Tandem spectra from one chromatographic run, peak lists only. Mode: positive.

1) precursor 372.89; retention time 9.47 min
152.95 [285] 184.09 [215] 196.16 [285] 212.92 [210] 216.96 [231] 265.15 [280] 278.45 [333] 304.45 [253] 307.95 [344] 310.39 [333] 318.86 [204] 321.89 [210] 327.88 [280] 338.86 [226] 338.89 [312] 346.87 [204] 352.87 [210] 354.89 [1000] 355.88 [280] 357.36 [237] 372.52 [204] 372.90 [360]

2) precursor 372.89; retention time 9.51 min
171.97 [215] 180.98 [507] 206.48 [254] 214.89 [215] 228.95 [215] 239.00 [215] 277.86 [268] 286.92 [254] 317.92 [234] 318.86 [293] 322.94 [224] 329.90 [283] 333.90 [234] 334.67 [346] 336.86 [473] 337.87 [283] 339.06 [283] 341.37 [219] 354.89 [1000] 356.89 [263] 371.25 [224] 372.91 [263]

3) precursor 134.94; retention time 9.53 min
68.30 [357] 74.99 [38] 80.74 [38] 84.85 [274] 88.95 [376] 97.96 [408] 106.96 [834] 110.97 [287] 113.96 [223] 115.97 [1000] 115.98 [331] 116.47 [287] 116.94 [172] 116.97 [306] 119.04 [268] 124.98 [395] 133.25 [96] 134.95 [236]

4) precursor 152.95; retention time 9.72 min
51.80 [206] 71.06 [400] 82.32 [297] 95.59 [335] 96.03 [297] 110.97 [258] 116.93 [555] 119.49 [290] 121.99 [361] 131.00 [187] 132.04 [290] 132.96 [181] 134.94 [1000] 136.48 [394] 137.98 [368] 143.96 [329] 145.99 [381] 150.97 [316] 152.69 [206] 152.95 [697] 152.98 [316] 153.04 [297]

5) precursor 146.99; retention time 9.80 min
58.35 [155] 79.13 [188] 94.23 [178] 97.96 [650] 106.96 [159] 107.97 [330] 108.96 [197] 109.22 [155] 115.03 [181] 115.97 [708] 116.93 [152] 116.97 [207] 121.97 [155] 124.98 [809] 133.98 [1000] 134.48 [214] 134.94 [162] 134.99 [165] 135.97 [168] 142.99 [434] 143.48 [175] 143.98 [165]

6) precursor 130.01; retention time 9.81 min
50.19 [1000] 68.27 [720] 106.50 [880] 107.51 [720] 111.14 [920] 112.00 [900] 130.01 [600]

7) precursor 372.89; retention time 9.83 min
190.30 [421] 196.90 [388] 243.41 [430] 261.40 [479] 267.87 [446] 307.21 [504] 309.39 [405] 318.86 [554] 330.34 [380] 332.56 [496] 335.89 [496] 337.93 [413] 338.87 [521] 343.93 [455] 349.20 [512] 351.37 [488] 354.89 [653] 355.92 [471] 356.88 [653] 360.24 [388] 370.90 [405] 372.89 [1000]

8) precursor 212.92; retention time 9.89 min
88.95 [162] 98.95 [183] 102.25 [162] 106.96 [261] 115.97 [417] 124.97 [706] 125.98 [282] 133.98 [1000] 135.92 [180] 136.94 [183] 142.99 [634] 143.96 [174] 144.00 [324] 150.96 [171] 152.95 [246] 154.97 [198] 163.96 [273] 172.97 [315] 173.97 [327] 194.95 [183] 212.92 [294] 212.96 [258]

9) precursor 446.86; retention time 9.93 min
48.37 [380] 170.04 [481] 233.05 [389] 294.89 [389] 303.38 [444] 306.85 [417] 309.87 [370] 329.89 [1000] 338.88 [444] 359.87 [546] 362.83 [417] 364.85 [389] 368.89 [435] 372.93 [454] 390.25 [574] 398.91 [426] 401.87 [407] 402.32 [426] 414.88 [519] 415.10 [621] 428.84 [370] 437.81 [463]

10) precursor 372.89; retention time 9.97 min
201.07 [263] 208.51 [371] 230.92 [274] 234.89 [246] 249.91 [326] 258.46 [337] 270.47 [274] 278.92 [292] 295.93 [337] 301.86 [411] 309.93 [257] 312.31 [269] 322.38 [309] 329.90 [292] 330.92 [280] 334.89 [309] 336.87 [326] 339.87 [280] 346.86 [257] 354.88 [1000] 356.87 [354] 372.90 [383]

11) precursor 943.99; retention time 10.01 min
150.96 [29] 248.50 [29] 348.06 [239] 506.18 [161] 522.32 [29] 551.84 [68] 558.29 [78] 627.61 [239] 759.46 [59] 785.19 [219] 815.24 [234] 864.78 [146] 868.00 [161] 894.16 [112] 929.43 [117] 944.00 [1000] 944.13 [200]

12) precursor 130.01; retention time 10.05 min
87.93 [839] 106.50 [893] 113.96 [554] 115.50 [839] 116.93 [893] 118.00 [1000] 124.97 [839] 129.76 [589] 130.00 [857]

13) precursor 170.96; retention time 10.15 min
50.00 [190] 57.32 [211] 92.55 [207] 116.93 [376] 124.97 [405] 125.47 [203] 126.97 [273] 130.01 [215] 133.98 [525] 134.49 [264] 134.94 [1000] 136.94 [211] 142.98 [438] 143.07 [207] 143.98 [215] 145.95 [211] 152.95 [335] 162.48 [252] 163.96 [194] 164.98 [207] 170.96 [368] 170.99 [219]

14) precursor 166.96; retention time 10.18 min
77.41 [413] 89.95 [327] 97.96 [340] 99.06 [380] 107.96 [300] 115.97 [427] 116.98 [393] 125.98 [606] 126.97 [380] 127.48 [433] 136.48 [433] 137.96 [733] 141.03 [353] 142.45 [393] 142.98 [1000] 143.48 [367] 143.98 [400] 146.47 [413] 146.60 [293] 155.99 [353] 156.91 [300] 164.96 [420]

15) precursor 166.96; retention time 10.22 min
95.10 [389] 99.95 [528] 106.96 [426] 107.97 [435] 115.98 [389] 124.97 [1000] 124.99 [463] 125.99 [454] 127.48 [565] 134.48 [417] 134.98 [463] 135.48 [389] 136.94 [472] 137.97 [444] 138.99 [407] 142.84 [472] 142.98 [907] 143.98 [629] 144.00 [389] 144.98 [639] 145.48 [491] 148.98 [463]

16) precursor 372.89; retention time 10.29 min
136.80 [215] 170.97 [196] 171.89 [206] 246.87 [266] 264.89 [201] 272.88 [229] 295.25 [304] 295.86 [196] 300.43 [229] 308.10 [196] 318.86 [374] 321.15 [276] 336.87 [257] 338.88 [252] 341.22 [220] 343.91 [220] 344.98 [201] 345.35 [243] 354.88 [1000] 356.88 [224] 357.88 [206] 372.89 [589]

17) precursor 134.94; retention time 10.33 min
54.99 [164] 69.34 [120] 71.30 [182] 76.08 [88] 77.26 [215] 88.13 [95] 88.95 [266] 90.45 [139] 97.96 [361] 106.96 [537] 110.97 [168] 115.97 [412] 116.46 [109] 116.93 [182] 116.99 [168] 117.93 [186] 124.97 [1000] 125.47 [241] 125.97 [372] 128.99 [124] 134.94 [591] 134.97 [376]

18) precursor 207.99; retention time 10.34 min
104.95 [426] 120.95 [500] 121.99 [528] 122.50 [491] 124.98 [481] 131.00 [917] 133.05 [463] 136.93 [426] 137.99 [407] 146.53 [454] 152.93 [583] 156.94 [463] 164.95 [407] 164.97 [546] 165.97 [444] 171.49 [472] 173.57 [454] 174.94 [1000] 175.12 [546] 184.96 [500] 191.94 [546] 193.11 [417]

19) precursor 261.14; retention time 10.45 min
85.65 [218] 108.49 [188] 131.06 [282] 133.98 [205] 134.98 [211] 151.17 [218] 152.11 [195] 182.12 [295] 182.98 [269] 183.02 [208] 192.96 [174] 198.93 [195] 200.13 [312] 222.90 [181] 228.12 [436] 228.93 [185] 244.94 [299] 246.13 [1000] 246.17 [272] 247.91 [178] 257.16 [181] 261.18 [185]

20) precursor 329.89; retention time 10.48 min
152.95 [356] 179.96 [348] 194.57 [374] 205.01 [400] 240.88 [356] 254.16 [356] 256.96 [400] 261.91 [452] 269.91 [400] 274.49 [557] 279.92 [409] 290.90 [417] 293.52 [374] 298.89 [339] 298.94 [496] 307.86 [409] 308.75 [443] 309.14 [426] 314.47 [496] 323.91 [356] 329.89 [1000] 330.18 [391]

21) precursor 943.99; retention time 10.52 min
221.81 [137] 271.45 [54] 469.83 [98] 563.93 [137] 764.62 [172] 780.57 [225] 782.22 [221] 788.78 [191] 808.22 [147] 823.59 [44] 824.34 [83] 846.98 [230] 849.07 [314] 883.58 [211] 885.80 [191] 896.10 [211] 898.73 [147] 912.59 [59] 915.86 [201] 931.16 [167] 943.88 [152] 943.99 [1000]

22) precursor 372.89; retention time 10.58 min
47.29 [436] 145.86 [344] 181.94 [301] 245.89 [294] 246.09 [288] 281.93 [350] 288.90 [294] 296.48 [405] 298.87 [356] 299.91 [362] 301.18 [313] 308.19 [276] 318.88 [472] 320.87 [301] 320.90 [429] 330.40 [288] 343.10 [301] 343.23 [368] 345.89 [350] 352.87 [337] 354.88 [1000] 372.89 [282]

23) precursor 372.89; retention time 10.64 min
134.94 [250] 280.86 [240] 291.40 [359] 306.95 [250] 311.90 [292] 318.90 [229] 319.85 [271] 322.41 [260] 324.96 [297] 329.89 [318] 330.38 [260] 332.94 [229] 336.88 [464] 337.89 [276] 341.88 [255] 354.15 [224] 354.88 [1000] 356.88 [266] 357.89 [234] 371.15 [245] 372.75 [250] 372.89 [276]

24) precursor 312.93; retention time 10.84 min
197.01 [190] 202.96 [197] 238.40 [169] 251.92 [208] 258.90 [239] 260.88 [176] 262.91 [169] 266.49 [194] 266.91 [180] 276.91 [542] 279.91 [208] 281.92 [183] 281.98 [176] 294.36 [166] 294.92 [1000] 294.95 [313] 295.91 [370] 300.91 [222] 302.40 [239] 309.67 [166] 311.07 [194] 312.93 [465]

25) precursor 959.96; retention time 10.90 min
105.91 [44] 163.77 [175] 173.71 [190] 201.58 [88] 283.07 [299] 319.10 [161] 525.50 [380] 546.67 [131] 571.93 [168] 688.83 [44] 703.46 [44] 727.67 [139] 740.24 [394] 813.41 [234] 840.61 [358] 842.22 [182] 853.60 [109] 882.10 [204] 883.49 [234] 925.11 [190] 959.95 [1000] 960.09 [226]

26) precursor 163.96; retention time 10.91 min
47.13 [148] 49.38 [143] 65.81 [140] 106.96 [281] 115.97 [260] 116.93 [143] 124.97 [496] 125.47 [146] 125.97 [151] 127.94 [130] 133.98 [1000] 134.48 [143] 134.95 [138] 134.98 [395] 135.05 [169] 135.96 [158] 136.56 [148] 136.95 [179] 142.98 [428] 144.49 [146] 163.94 [151] 163.95 [143]

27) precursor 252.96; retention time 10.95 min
101.95 [79] 155.99 [66] 156.98 [74] 160.24 [68] 163.96 [66] 164.98 [73] 173.47 [66] 183.93 [67] 198.93 [770] 199.93 [72] 200.93 [93] 213.92 [100] 216.94 [456] 222.43 [71] 230.93 [174] 234.95 [1000] 235.96 [177] 236.94 [149] 239.94 [100] 246.44 [67] 247.94 [85] 252.96 [382]

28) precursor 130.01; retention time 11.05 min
95.55 [412] 97.49 [490] 116.93 [1000] 124.97 [902]

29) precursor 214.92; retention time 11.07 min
49.83 [354] 54.52 [280] 96.37 [377] 97.96 [480] 101.95 [303] 107.97 [332] 124.98 [280] 125.97 [320] 126.97 [263] 133.98 [1000] 134.95 [263] 134.97 [292] 135.47 [377] 135.94 [257] 135.98 [377] 156.07 [269] 164.46 [332] 166.94 [303] 191.93 [366] 196.95 [263] 202.54 [263] 202.95 [297]

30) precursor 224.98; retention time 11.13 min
136.93 [427] 143.95 [341] 149.04 [312] 166.96 [529] 170.96 [355] 173.96 [478] 175.25 [283] 178.91 [283] 180.95 [384] 182.94 [384] 183.92 [312] 184.97 [1000] 186.42 [304] 186.80 [304] 187.33 [290] 190.63 [362] 191.17 [413] 193.95 [326] 198.95 [304] 201.09 [384] 202.14 [290] 225.07 [290]

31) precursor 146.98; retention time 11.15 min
89.47 [217] 97.96 [198] 103.05 [158] 105.95 [191] 106.96 [390] 106.98 [228] 108.46 [154] 115.97 [419] 123.54 [188] 124.97 [522] 128.38 [169] 130.01 [206] 130.32 [228] 133.98 [1000] 134.97 [224] 135.97 [173] 137.97 [177] 138.10 [221] 142.99 [717] 143.48 [195] 143.98 [165] 144.98 [147]

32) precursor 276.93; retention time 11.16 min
86.98 [438] 105.57 [438] 134.94 [421] 154.94 [430] 179.54 [500] 198.93 [640] 198.95 [956] 203.52 [438] 212.92 [412] 216.94 [1000] 219.93 [421] 230.93 [474] 231.44 [562] 234.95 [947] 236.95 [658] 239.93 [526] 242.96 [456] 248.94 [438] 252.93 [421] 256.92 [491] 257.96 [842] 260.92 [412]

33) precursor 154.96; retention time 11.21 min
53.94 [185] 67.29 [250] 88.95 [208] 96.99 [204] 97.96 [384] 106.96 [778] 106.99 [347] 107.46 [431] 115.97 [472] 116.93 [583] 118.92 [213] 120.94 [213] 122.99 [241] 124.97 [227] 133.98 [556] 134.48 [440] 134.94 [1000] 137.92 [204] 138.96 [236] 142.99 [1000] 152.95 [218] 154.99 [176]

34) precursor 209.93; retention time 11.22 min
67.90 [186] 97.96 [259] 106.97 [178] 115.97 [296] 116.93 [148] 124.98 [396] 133.98 [1000] 134.48 [156] 134.94 [243] 142.99 [302] 143.98 [148] 145.96 [175] 147.02 [143] 148.94 [151] 162.96 [164] 163.96 [272] 164.47 [164] 168.74 [143] 170.97 [148] 172.96 [458] 175.02 [170] 184.96 [229]

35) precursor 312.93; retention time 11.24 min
64.99 [227] 134.80 [241] 146.85 [245] 171.50 [250] 234.40 [296] 234.98 [250] 251.90 [231] 258.89 [514] 276.68 [227] 276.91 [1000] 278.91 [333] 285.94 [301] 286.90 [347] 294.91 [315] 295.92 [333] 296.92 [333] 297.91 [236] 298.93 [241] 300.90 [426] 303.41 [282] 312.93 [449] 313.33 [264]

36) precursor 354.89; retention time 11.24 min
69.59 [393] 119.37 [438] 194.91 [420] 212.92 [1000] 222.91 [455] 230.93 [375] 248.92 [357] 258.92 [554] 259.32 [411] 266.93 [473] 266.95 [375] 276.95 [393] 282.95 [384] 285.94 [491] 289.45 [554] 298.86 [420] 298.88 [473] 301.91 [402] 313.42 [402] 327.90 [527] 330.41 [464] 334.39 [375]

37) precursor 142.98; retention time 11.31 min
56.84 [245] 91.69 [245] 97.97 [269] 97.99 [183] 106.96 [529] 115.97 [1000] 117.64 [29] 124.97 [510] 124.99 [77] 125.55 [91] 126.74 [77] 133.98 [490] 134.95 [279] 142.99 [289]

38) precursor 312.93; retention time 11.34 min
173.01 [356] 186.90 [390] 214.13 [381] 224.89 [500] 248.91 [441] 258.90 [737] 269.92 [813] 272.37 [390] 272.93 [398] 276.90 [652] 277.92 [373] 282.90 [407] 286.96 [466] 287.90 [424] 290.92 [373] 291.90 [415] 294.92 [1000] 294.97 [373] 300.40 [652] 304.94 [432] 312.93 [534] 313.07 [500]

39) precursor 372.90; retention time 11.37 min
180.95 [423] 249.97 [415] 254.87 [374] 284.91 [382] 303.37 [398] 303.90 [455] 317.90 [350] 318.87 [366] 319.86 [358] 319.89 [358] 339.87 [342] 342.90 [358] 346.88 [398] 348.87 [415] 350.89 [415] 352.87 [358] 352.90 [358] 354.89 [1000] 355.88 [358] 356.88 [447] 358.87 [374] 360.90 [496]

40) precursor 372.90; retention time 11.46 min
97.06 [174] 118.49 [181] 157.91 [177] 198.96 [156] 226.38 [160] 229.11 [163] 241.05 [188] 280.01 [188] 294.52 [230] 306.92 [163] 312.38 [181] 314.19 [188] 332.84 [177] 335.50 [167] 336.87 [230] 346.88 [223] 351.89 [174] 353.37 [163] 354.89 [1000] 355.90 [167] 356.89 [316] 372.89 [209]

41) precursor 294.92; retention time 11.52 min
116.93 [455] 132.91 [409] 166.08 [373] 176.90 [409] 190.47 [427] 200.39 [436] 213.91 [400] 230.93 [400] 232.92 [373] 248.95 [400] 252.96 [391] 258.92 [464] 259.12 [382] 260.91 [1000] 261.42 [518] 267.44 [491] 269.39 [545] 269.92 [409] 271.91 [555] 275.25 [418] 277.14 [436] 286.89 [373]

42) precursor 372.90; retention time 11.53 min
109.10 [333] 198.97 [347] 217.12 [374] 234.90 [313] 243.91 [286] 249.85 [340] 254.88 [286] 261.87 [388] 270.90 [361] 299.88 [361] 299.91 [292] 300.41 [299] 308.91 [435] 330.84 [428] 331.88 [395] 334.87 [333] 336.41 [292] 336.88 [1000] 346.88 [313] 354.89 [939] 356.92 [347] 372.90 [612]

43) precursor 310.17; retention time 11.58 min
170.93 [232] 174.95 [260] 214.13 [424] 214.89 [249] 224.91 [396] 249.08 [282] 251.90 [311] 252.47 [260] 258.90 [684] 261.43 [299] 269.00 [362] 269.40 [249] 269.92 [237] 273.88 [316] 276.91 [1000] 286.44 [311] 286.93 [316] 290.67 [232] 290.90 [514] 296.95 [367] 301.41 [254] 310.17 [525]

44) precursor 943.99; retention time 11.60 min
136.76 [37] 221.11 [204] 707.20 [241] 710.76 [136] 712.99 [327] 756.20 [290] 790.63 [148] 805.22 [185] 823.81 [253] 825.19 [228] 867.15 [198] 875.28 [235] 898.67 [185] 943.99 [1000] 944.16 [185]

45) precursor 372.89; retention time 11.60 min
134.94 [219] 162.55 [202] 238.99 [185] 248.94 [206] 275.18 [223] 294.83 [214] 298.78 [219] 302.97 [210] 303.82 [185] 311.92 [185] 318.87 [420] 336.86 [189] 336.89 [265] 336.97 [223] 338.87 [420] 339.40 [269] 339.83 [260] 339.87 [193] 345.89 [198] 354.89 [1000] 356.88 [319] 372.89 [315]

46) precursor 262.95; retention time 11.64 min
90.11 [475] 133.04 [515] 133.13 [475] 134.48 [624] 145.49 [743] 168.92 [515] 173.96 [475] 186.92 [604] 191.96 [505] 193.94 [535] 198.93 [733] 204.43 [515] 214.43 [535] 223.48 [564] 226.93 [485] 232.96 [515] 234.95 [1000] 235.43 [594] 244.84 [594] 244.93 [713] 245.94 [544] 261.10 [485]

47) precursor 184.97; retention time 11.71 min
55.35 [197] 98.46 [180] 108.13 [183] 114.07 [210] 115.97 [359] 116.97 [193] 117.96 [288] 124.98 [322] 125.50 [241] 125.98 [193] 133.98 [1000] 134.48 [186] 134.94 [295] 134.97 [241] 135.97 [197] 142.99 [647] 156.98 [203] 163.76 [183] 172.97 [315] 174.99 [339] 178.95 [203] 184.97 [244]

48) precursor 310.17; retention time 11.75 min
116.06 [364] 126.05 [386] 154.02 [432] 171.06 [379] 213.12 [1000] 219.09 [379] 231.58 [432] 231.92 [402] 234.90 [447] 241.94 [379] 242.90 [424] 258.89 [742] 260.91 [402] 266.94 [439] 268.92 [402] 269.92 [356] 270.42 [424] 276.91 [629] 290.89 [765] 291.41 [455] 294.92 [977] 296.13 [439]

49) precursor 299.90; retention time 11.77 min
203.91 [355] 206.54 [421] 213.43 [455] 227.95 [463] 232.96 [446] 234.93 [380] 236.87 [446] 238.91 [446] 241.94 [512] 243.01 [347] 251.43 [380] 255.87 [364] 260.91 [521] 261.91 [355] 267.91 [479] 269.92 [1000] 270.92 [397] 279.92 [380] 280.91 [364] 281.91 [364] 287.44 [347] 291.40 [380]

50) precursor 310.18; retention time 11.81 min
109.08 [369] 152.11 [431] 158.92 [400] 182.91 [485] 213.12 [677] 213.14 [400] 231.94 [508] 252.91 [377] 258.89 [539] 259.90 [477] 261.52 [431] 266.94 [400] 269.92 [715] 276.91 [1000] 276.95 [423] 290.90 [438] 291.89 [408] 293.22 [454] 294.92 [569] 294.95 [477] 299.89 [423] 310.17 [646]

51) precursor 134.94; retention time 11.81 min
51.36 [143] 71.05 [167] 88.95 [200] 93.96 [147] 96.99 [150] 97.96 [343] 98.95 [177] 106.96 [543] 106.98 [150] 107.46 [150] 107.97 [133] 115.97 [263] 116.93 [200] 117.93 [313] 120.94 [290] 124.97 [1000] 125.47 [173] 125.97 [240] 126.93 [127] 126.97 [407] 134.95 [170] 134.97 [193]

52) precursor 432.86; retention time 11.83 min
125.98 [295] 300.88 [303] 308.92 [258] 323.40 [333] 336.88 [303] 345.41 [348] 354.40 [303] 355.91 [364] 368.89 [311] 396.85 [242] 397.77 [295] 400.17 [258] 404.80 [242] 405.83 [341] 410.85 [333] 412.91 [273] 414.85 [1000] 416.86 [258] 420.85 [485] 430.05 [356] 430.10 [258] 432.88 [258]

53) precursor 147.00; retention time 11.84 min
53.81 [267] 55.73 [278] 68.44 [182] 98.88 [227] 102.19 [267] 106.96 [511] 107.46 [239] 112.96 [205] 115.97 [352] 116.99 [256] 124.97 [574] 125.48 [261] 130.01 [227] 133.98 [1000] 134.48 [409] 134.94 [335] 134.97 [239] 134.99 [227] 135.94 [205] 142.98 [216] 144.03 [318] 147.05 [227]

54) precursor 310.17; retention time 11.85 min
116.02 [430] 144.01 [405] 146.06 [355] 150.98 [372] 213.12 [364] 214.96 [355] 232.44 [347] 232.90 [421] 253.43 [397] 253.92 [579] 260.92 [455] 261.91 [405] 264.53 [364] 266.00 [355] 269.92 [430] 276.91 [364] 286.94 [405] 294.92 [1000] 294.97 [430] 299.91 [355] 300.39 [380] 302.90 [372]

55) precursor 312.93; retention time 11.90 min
250.37 [290] 251.91 [243] 253.93 [234] 260.43 [262] 260.91 [266] 263.92 [308] 263.94 [224] 269.91 [421] 276.90 [542] 278.89 [351] 280.92 [234] 286.95 [266] 290.89 [234] 292.89 [542] 294.92 [1000] 294.96 [271] 299.39 [252] 299.91 [266] 301.92 [294] 308.91 [262] 312.93 [388] 313.21 [229]

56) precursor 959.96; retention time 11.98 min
247.02 [256] 261.56 [48] 695.03 [320] 715.73 [272] 780.60 [360] 804.24 [256] 823.61 [224] 827.82 [168] 828.72 [136] 836.26 [376] 854.77 [152] 857.19 [80] 883.55 [376] 901.69 [432] 942.81 [168] 945.54 [224] 948.62 [128] 958.05 [272] 959.96 [1000] 960.08 [208] 960.10 [256] 960.17 [384]

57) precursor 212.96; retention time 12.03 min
88.95 [313] 89.96 [190] 99.95 [194] 106.96 [299] 107.96 [194] 115.97 [422] 124.97 [1000] 125.48 [224] 133.98 [898] 134.07 [228] 142.98 [718] 143.99 [245] 152.96 [218] 164.46 [204] 164.93 [208] 164.96 [194] 169.94 [245] 172.96 [371] 194.91 [320] 194.96 [204] 200.04 [197] 200.95 [231]

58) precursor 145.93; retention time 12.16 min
47.37 [282] 73.94 [317] 99.46 [253] 107.46 [176] 115.97 [493] 116.16 [141] 123.04 [430] 124.97 [937] 125.47 [444] 130.01 [303] 133.98 [1000] 134.48 [380] 134.95 [317] 136.98 [303] 142.72 [99] 142.98 [380] 143.00 [444] 143.09 [120] 143.99 [359] 146.12 [176]

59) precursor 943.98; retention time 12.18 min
306.15 [51] 527.33 [316] 586.77 [214] 695.91 [402] 713.22 [342] 778.80 [248] 853.89 [188] 858.64 [461] 891.61 [436] 940.40 [197] 943.99 [1000] 944.18 [179]

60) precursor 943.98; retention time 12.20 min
128.07 [117] 234.02 [39] 656.42 [39] 722.43 [136] 773.18 [357] 787.14 [234] 818.29 [253] 843.64 [162] 857.52 [227] 866.68 [234] 879.51 [253] 898.62 [286] 902.53 [208] 925.68 [156] 944.01 [1000] 944.14 [357]

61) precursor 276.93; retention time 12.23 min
58.48 [369] 68.29 [338] 77.04 [354] 134.94 [423] 152.96 [677] 162.94 [461] 180.95 [869] 180.97 [485] 181.09 [392] 188.98 [338] 196.92 [362] 198.94 [338] 208.40 [408] 216.94 [692] 230.93 [546] 231.10 [385] 234.95 [1000] 239.94 [423] 241.92 [354] 248.94 [392] 253.91 [438] 266.88 [346]

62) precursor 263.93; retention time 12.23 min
58.91 [552] 132.58 [371] 170.96 [371] 183.03 [535] 188.46 [561] 198.93 [379] 206.94 [379] 212.92 [405] 216.46 [431] 216.95 [733] 218.95 [388] 222.94 [440] 234.95 [1000] 236.96 [396] 241.41 [414] 244.93 [379] 252.96 [388] 254.45 [414] 261.92 [414] 261.96 [396] 262.18 [526] 263.94 [405]

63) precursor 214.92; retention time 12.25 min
76.50 [418] 84.48 [373] 116.47 [425] 124.97 [327] 125.47 [327] 125.99 [333] 132.92 [405] 134.48 [353] 134.98 [1000] 139.96 [359] 156.98 [425] 164.46 [379] 164.93 [359] 172.97 [386] 173.97 [366] 191.94 [412] 192.44 [314] 193.00 [353] 195.92 [373] 212.02 [301] 212.98 [314] 214.96 [569]

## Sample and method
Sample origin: Mus musculus
Instrument: maXis
Study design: Mass spectrometry of mouse samples from a maternal immune stimulation model of autism. Samples cover feces, intestine, cecum, brain and serum, plus plant feed and control runs.
Sample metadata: material: intestine
Title: Autism MIA mouse model 20140808
